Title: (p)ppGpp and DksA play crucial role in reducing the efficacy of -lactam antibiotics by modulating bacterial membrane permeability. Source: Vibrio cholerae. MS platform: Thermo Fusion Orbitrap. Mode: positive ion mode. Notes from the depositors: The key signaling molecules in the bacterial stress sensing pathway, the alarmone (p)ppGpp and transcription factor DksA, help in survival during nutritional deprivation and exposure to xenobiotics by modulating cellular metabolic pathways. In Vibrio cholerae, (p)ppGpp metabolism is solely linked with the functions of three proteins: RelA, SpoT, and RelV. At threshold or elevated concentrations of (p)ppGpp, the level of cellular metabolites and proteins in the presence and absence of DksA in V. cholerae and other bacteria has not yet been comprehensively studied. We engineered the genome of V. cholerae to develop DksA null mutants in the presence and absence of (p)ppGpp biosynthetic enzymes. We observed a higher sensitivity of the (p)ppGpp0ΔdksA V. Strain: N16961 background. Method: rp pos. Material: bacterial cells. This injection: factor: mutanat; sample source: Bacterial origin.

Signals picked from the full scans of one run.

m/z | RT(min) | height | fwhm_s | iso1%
167.0693 | 7.93 | 4.5e3 | 18 | -
558.8023 | 7.96 | 4.5e4 | 5 | -
567.3194 | 7.96 | 3.1e4 | 5 | -
247.0941 | 7.96 | 2.3e4 | 7 | -
207.0992 | 7.96 | 2.1e4 | 11 | -
471.2816 | 7.96 | 1.1e4 | 9 | -
136.1050 | 7.96 | 5.5e3 | 11 | -
161.9814 | 7.96 | 5.5e3 | 11 | -
443.2865 | 7.99 | 3.7e4 | 7 | -
652.4115 | 7.99 | 1.7e4 | 7 | -
657.3669 | 7.99 | 1.5e4 | 7 | -
439.2918 | 7.99 | 1.3e4 | 7 | -
271.1177 | 7.99 | 8.4e3 | 11 | -
459.2812 | 7.99 | 8.3e3 | 9 | -
179.1065 | 7.99 | 7.4e3 | 28 | -
329.1573 | 7.99 | 7.3e3 | 12 | -
162.9914 | 8.02 | 3.5e4 | 11 | -
624.2990 | 8.02 | 2.9e4 | 5 | -
621.6995 | 8.02 | 1.8e4 | 12 | 112
120.9809 | 8.02 | 1.5e4 | 43 | -
185.0807 | 8.02 | 7.9e3 | 12 | -
159.1016 | 8.02 | 5.9e3 | 18 | -
680.3377 | 8.05 | 3.5e4 | 11 | -
141.0910 | 8.05 | 2.4e4 | 28 | -
409.1747 | 8.05 | 1.5e4 | 11 | -
137.0296 | 8.05 | 6.5e3 | 11 | -
358.2700 | 8.08 | 1.9e4 | 9 | -
259.2269 | 8.08 | 6.9e3 | 98 | -
399.0738 | 8.11 | 4.6e4 | 7 | -
367.1239 | 8.11 | 4.4e4 | 7 | -
379.0896 | 8.11 | 4.0e4 | 7 | -
406.1085 | 8.11 | 2.6e4 | 7 | -
69.0700 | 8.11 | 1.8e4 | 89 | -
443.3228 | 8.11 | 9.3e3 | 12 | -
172.1413 | 8.11 | 5.0e3 | 20 | -
167.1043 | 8.14 | 3.8e4 | 7 | -
596.3060 | 8.14 | 2.9e4 | 5 | -
129.0547 | 8.14 | 1.6e4 | 14 | -
148.9755 | 8.14 | 1.4e4 | 9 | -
241.2041 | 8.17 | 1.6e4 | 11 | -
